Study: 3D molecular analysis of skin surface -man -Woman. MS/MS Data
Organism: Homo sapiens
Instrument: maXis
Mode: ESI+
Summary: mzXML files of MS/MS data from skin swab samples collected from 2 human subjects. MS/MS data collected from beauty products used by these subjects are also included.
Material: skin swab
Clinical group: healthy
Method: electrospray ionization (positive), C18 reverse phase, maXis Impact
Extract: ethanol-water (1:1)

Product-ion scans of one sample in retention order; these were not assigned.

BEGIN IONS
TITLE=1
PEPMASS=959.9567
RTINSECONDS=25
222.882 36
256.966 38
355.920 35
394.875 34
396.855 41
485.980 46
506.814 42
515.236 38
716.670 36
753.493 47
763.930 43
819.538 48
821.870 47
959.963 100
END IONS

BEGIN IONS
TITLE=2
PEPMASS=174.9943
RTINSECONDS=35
119.087 30
120.110 36
126.022 39
128.104 31
128.951 35
129.024 38
140.827 28
156.093 32
158.004 41
158.117 33
158.964 50
159.016 49
173.080 100
END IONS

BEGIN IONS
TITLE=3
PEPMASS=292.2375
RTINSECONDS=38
102.094 32
112.111 37
133.905 45
142.123 69
160.133 100
161.147 44
182.082 34
234.175 39
249.040 36
252.946 34
257.882 33
273.217 94
274.219 41
274.254 35
END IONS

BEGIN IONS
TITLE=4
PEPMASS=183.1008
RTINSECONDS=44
96.976 21
97.976 15
114.961 19
123.042 17
127.009 24
135.045 20
141.920 16
141.959 100
143.933 22
155.098 22
161.124 19
163.042 18
181.078 22
183.098 63
END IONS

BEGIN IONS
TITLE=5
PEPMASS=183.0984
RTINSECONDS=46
93.071 16
95.051 14
97.969 22
107.016 14
113.012 17
140.972 15
141.957 82
141.981 29
142.960 23
145.953 15
152.969 14
165.050 15
181.081 24
183.100 100
END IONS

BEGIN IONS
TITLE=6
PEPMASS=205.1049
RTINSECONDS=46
115.056 21
117.025 18
117.074 14
118.063 30
131.067 16
132.083 20
133.082 17
146.066 17
147.070 16
149.151 20
165.962 16
187.182 15
188.073 100
189.077 17
END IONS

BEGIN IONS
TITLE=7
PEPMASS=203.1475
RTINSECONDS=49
128.057 35
143.070 29
144.084 33
145.931 30
152.957 33
156.046 34
159.104 37
160.965 43
168.089 36
178.967 31
179.015 30
186.956 41
188.070 100
189.075 38
END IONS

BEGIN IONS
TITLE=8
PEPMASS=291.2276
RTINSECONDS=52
100.077 90
117.035 51
142.124 63
144.098 61
160.135 99
229.005 58
229.120 56
232.078 46
232.272 49
248.070 62
269.924 75
273.220 56
289.224 100
289.289 61
END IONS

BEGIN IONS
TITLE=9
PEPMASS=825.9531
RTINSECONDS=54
206.077 25
269.000 47
404.015 30
543.861 33
577.508 23
577.628 20
577.848 22
638.857 26
666.761 32
677.985 29
693.950 31
767.841 29
823.018 36
825.959 100
END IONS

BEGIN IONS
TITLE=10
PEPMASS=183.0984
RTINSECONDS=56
93.929 17
95.979 15
97.968 14
121.100 11
140.938 16
140.974 14
141.959 100
142.075 15
143.962 22
144.002 11
159.976 15
165.081 11
166.000 13
183.100 77
END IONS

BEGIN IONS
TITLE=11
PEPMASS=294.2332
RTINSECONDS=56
130.958 12
131.044 11
149.098 8
157.025 14
160.133 100
197.115 13
198.012 13
215.183 8
219.004 10
232.017 10
232.998 8
261.217 8
274.218 9
294.231 9
END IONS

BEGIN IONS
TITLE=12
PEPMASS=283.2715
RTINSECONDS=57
115.078 55
139.959 53
155.857 42
193.998 38
209.203 40
209.943 41
225.220 51
228.156 65
237.000 48
240.959 49
243.226 60
247.244 56
263.169 41
265.262 100
END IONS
